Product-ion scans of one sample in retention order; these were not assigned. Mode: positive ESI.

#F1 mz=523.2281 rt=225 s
strong (>30%): 135.055 523.228
medium (5-30%): 297.108 279.097 153.066

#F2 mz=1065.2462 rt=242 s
strong (>30%): 471.089
medium (5-30%): 617.149 309.037
weak (<5%): 745.693 455.092 337.397 337.366 478.857

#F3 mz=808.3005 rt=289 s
strong (>30%): 121.028
medium (5-30%): 283.081 265.070 139.039
weak (<5%): 403.101 209.117 127.039 745.696 227.128

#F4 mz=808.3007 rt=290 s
strong (>30%): 121.028
medium (5-30%): 283.081 139.039 265.070
weak (<5%): 806.694 787.216 374.166 163.038 364.352 329.364

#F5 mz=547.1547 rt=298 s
strong (>30%): 547.154
medium (5-30%): 487.127 121.028 283.084 427.106
weak (<5%): 201.054 399.109 223.062 265.074 321.195 190.962 115.999 123.006

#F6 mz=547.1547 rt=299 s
strong (>30%): 547.154
medium (5-30%): 487.127 121.028 427.108 201.054 283.085
weak (<5%): 265.073 307.083 399.114 350.392 258.898 51.922

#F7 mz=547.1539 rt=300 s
strong (>30%): 547.152 487.127 201.055
medium (5-30%): 283.085 107.953 503.044 157.922 99.973

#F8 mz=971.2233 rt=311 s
strong (>30%): 121.028
medium (5-30%): 325.070 971.225 163.039 307.060 587.118 353.063 295.060 297.059 377.066 219.029 248.032 249.039 851.183
weak (<5%): 324.063 231.030 261.039 347.055 953.208 335.055 195.029 177.018

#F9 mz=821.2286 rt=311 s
strong (>30%): 177.054 287.055
medium (5-30%): 337.390 145.028 179.070 296.269 745.784 383.037 715.516 547.619 758.915 399.341 390.104
weak (<5%): 58.916

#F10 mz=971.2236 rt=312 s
strong (>30%): 121.028
medium (5-30%): 325.070 971.212 307.060 219.029 163.038 353.065 377.065 295.059 297.060 249.039
weak (<5%): 177.018 347.053 248.030 437.086 587.120 335.053 181.048 953.198 279.049 533.104 851.175 324.063 139.039 455.098 261.039

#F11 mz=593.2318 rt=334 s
strong (>30%): 593.231
medium (5-30%): 367.105 337.392 337.356 337.316 507.864 578.001 336.135 538.173

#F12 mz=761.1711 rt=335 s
strong (>30%): 599.117
medium (5-30%): 419.075 287.055 437.086 163.039
weak (<5%): 286.046

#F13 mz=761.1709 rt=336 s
strong (>30%): 599.118
medium (5-30%): 287.054 437.085 286.047 163.039 419.074

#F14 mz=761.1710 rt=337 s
strong (>30%): 599.117 437.086 286.046
medium (5-30%): 287.055 163.038 419.076

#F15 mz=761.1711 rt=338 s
strong (>30%): 599.117 437.086
medium (5-30%): 286.046 287.055 163.039
weak (<5%): 419.074 466.781 464.862 152.047

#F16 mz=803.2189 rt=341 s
strong (>30%): 337.107 287.054
medium (5-30%): 201.054 305.080 325.106 137.059 355.116 745.616 517.173 709.710 307.094 481.151 339.117 466.737 226.182 78.076

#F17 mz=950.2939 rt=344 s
strong (>30%): 147.044
medium (5-30%): 745.659 452.859 164.945

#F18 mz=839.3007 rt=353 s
strong (>30%): 413.148 371.137 395.137 439.126
medium (5-30%): 745.646 353.126 389.148 457.140 534.915 461.934 646.265 413.200 444.926 477.811 346.867 368.378

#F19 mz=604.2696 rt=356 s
strong (>30%): 299.200 231.043
medium (5-30%): 175.017 529.237 201.033 203.107 213.033 243.138 229.028 129.012
weak (<5%): 586.256 95.086 130.050 355.172 236.075 372.199 157.007

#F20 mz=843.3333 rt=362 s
strong (>30%): 397.152 355.141 373.154 441.143
medium (5-30%): 415.163 244.996 173.012 219.017 191.022 201.007 277.024
weak (<5%): 323.028 348.200 142.037 263.005 206.813 92.965

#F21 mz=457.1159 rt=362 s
strong (>30%): 174.969 260.969 200.948
medium (5-30%): 242.958 218.958 216.979 278.980 230.958 81.070 132.958 192.979 234.989
weak (<5%): 276.999 186.969

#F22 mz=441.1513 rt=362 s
strong (>30%): 441.150 355.141
medium (5-30%): 373.148 397.155 303.011 173.012 287.038 219.017 305.026 158.996 191.023 349.220 116.022 303.133 177.007 343.411 253.025 216.211 127.948 114.053

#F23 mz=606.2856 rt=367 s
strong (>30%): 177.033 179.048
medium (5-30%): 308.091 299.200 162.022 130.050 306.075 231.043 233.059 288.064 76.022 331.172
weak (<5%): 477.243 149.038 343.137

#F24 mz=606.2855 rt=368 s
strong (>30%): 177.032 179.048
medium (5-30%): 308.090 306.075 299.200 162.022 130.050 231.043 233.059 288.064 331.172 76.022
weak (<5%): 477.241 149.038 357.188 606.283 131.045

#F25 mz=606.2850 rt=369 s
strong (>30%): 177.033 179.048
medium (5-30%): 308.090 306.075 299.200 162.022 130.050 288.064 233.058 231.043 76.022
weak (<5%): 331.172 477.242 606.285 357.187

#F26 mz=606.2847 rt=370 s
strong (>30%): 177.033 179.048
medium (5-30%): 308.090 299.200 306.074 162.022 130.050 233.059 231.043 288.064 331.172
weak (<5%): 76.022 149.037 357.188 76.040

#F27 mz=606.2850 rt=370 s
strong (>30%): 177.033 179.048 308.091
medium (5-30%): 306.075 299.200 130.050 162.022 233.058 288.063 231.043 76.022 428.123
weak (<5%): 379.241 115.157 154.910

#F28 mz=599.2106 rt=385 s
strong (>30%): 599.208
medium (5-30%): 313.161 309.037 471.091
weak (<5%): 428.165 336.780 184.078 548.078 177.858

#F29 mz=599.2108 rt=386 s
strong (>30%): 599.208
medium (5-30%): 313.163 287.054 269.153 471.092 309.036 74.022

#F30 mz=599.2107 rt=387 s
strong (>30%): 599.208
medium (5-30%): 313.161 471.089 309.035 201.096
weak (<5%): 435.437 145.090 137.036 111.960

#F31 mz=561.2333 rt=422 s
strong (>30%): 433.112 415.102 313.071
medium (5-30%): 397.092 487.159 295.060 337.069 283.059 367.082 379.080 453.424 108.013

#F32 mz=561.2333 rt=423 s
strong (>30%): 433.113 415.100 313.071 397.096
medium (5-30%): 367.080 487.159 283.059 469.150 337.070 379.082 55.055 60.942 73.066 202.965 87.879

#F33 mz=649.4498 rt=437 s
strong (>30%): 223.130 177.088 253.140 207.099 193.119
medium (5-30%): 269.171 649.449 131.107 283.151 253.114 495.849
weak (<5%): 369.222 299.181 627.986 641.716 194.181 59.050 179.214 636.646 167.877

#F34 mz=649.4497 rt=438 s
strong (>30%): 223.130 177.088 207.098 253.140 193.119
medium (5-30%): 269.172 131.107 299.181
weak (<5%): 59.050 283.152 649.449 369.224 605.700

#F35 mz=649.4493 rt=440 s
strong (>30%): 177.088 223.130 207.099 253.140 193.119
medium (5-30%): 299.183 131.106 369.224
weak (<5%): 649.441 59.050 269.173

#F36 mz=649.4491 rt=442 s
strong (>30%): 177.088 223.130 253.140 207.099 193.119
medium (5-30%): 299.183
weak (<5%): 269.172 649.448 131.107 59.050

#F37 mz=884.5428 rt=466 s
strong (>30%): 884.541 545.217 605.238
medium (5-30%): 606.245 547.233 607.253 608.257 533.216 548.236 534.223 852.518 562.256
weak (<5%): 574.223 856.545 474.204 530.229 546.222 517.221 473.197 506.230 579.260 573.210 745.678 580.259

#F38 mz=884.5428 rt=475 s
strong (>30%): 884.542 605.239 606.246 545.218
medium (5-30%): 547.234 533.217 607.253 608.258 548.236 534.225 852.521 562.256
weak (<5%): 574.216 856.549 474.201 546.221 473.203 530.231 517.220 506.231 579.261 580.261 824.528 606.348 573.213

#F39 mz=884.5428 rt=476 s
strong (>30%): 884.542 605.238
medium (5-30%): 545.218 606.245 547.233 533.218 607.254 608.257 852.519 534.223 548.237 562.256
weak (<5%): 574.222 474.206 517.224 506.229 473.196 546.223 530.230 856.549 580.265 579.258 573.207 590.252 475.217

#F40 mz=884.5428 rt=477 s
strong (>30%): 884.542 605.238
medium (5-30%): 545.218 606.246 533.217 547.232 608.258 607.253 548.235 534.225 562.258 852.518
weak (<5%): 574.219 473.197 474.204 546.221 506.231 530.229 856.545 517.226 573.214 500.219 606.346 590.246

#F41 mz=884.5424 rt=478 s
strong (>30%): 884.541 605.238
medium (5-30%): 545.217 606.245 533.217 607.253 547.233 608.257 534.225 548.237 852.514 562.258
weak (<5%): 574.216 546.224 517.223 474.203 473.197 506.229 856.540 530.229 579.260 547.156 500.216 746.930 577.242

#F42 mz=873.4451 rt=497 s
strong (>30%): 873.442 594.277 595.277 593.273
medium (5-30%): 535.251 534.257 533.254 592.266 383.204 441.207
weak (<5%): 759.370

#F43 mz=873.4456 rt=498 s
strong (>30%): 873.440 594.277 595.276
medium (5-30%): 593.272 535.251 534.257 383.203 533.254
weak (<5%): 441.206 592.264 759.370 369.188 627.295

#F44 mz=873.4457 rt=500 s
strong (>30%): 594.277 595.277 593.272 873.438 534.258 535.251
medium (5-30%): 533.253 592.266
weak (<5%): 455.228 369.189

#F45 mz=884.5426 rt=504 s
strong (>30%): 884.541 605.239
medium (5-30%): 606.245 545.217 547.233 607.254 533.218 608.258 548.238 534.225 852.515 562.259
weak (<5%): 517.222 574.218 474.204 856.545 530.232 546.223 506.230 579.258 573.211 473.196 606.345 745.519 533.142 501.193 500.215

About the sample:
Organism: Plectranthus bipinnatus
Mass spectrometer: Orbitrap Fusion
Study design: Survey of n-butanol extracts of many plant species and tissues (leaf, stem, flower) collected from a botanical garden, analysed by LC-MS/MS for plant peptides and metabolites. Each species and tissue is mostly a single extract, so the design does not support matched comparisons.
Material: stem
Setting: botanical garden, adult live plants
Project: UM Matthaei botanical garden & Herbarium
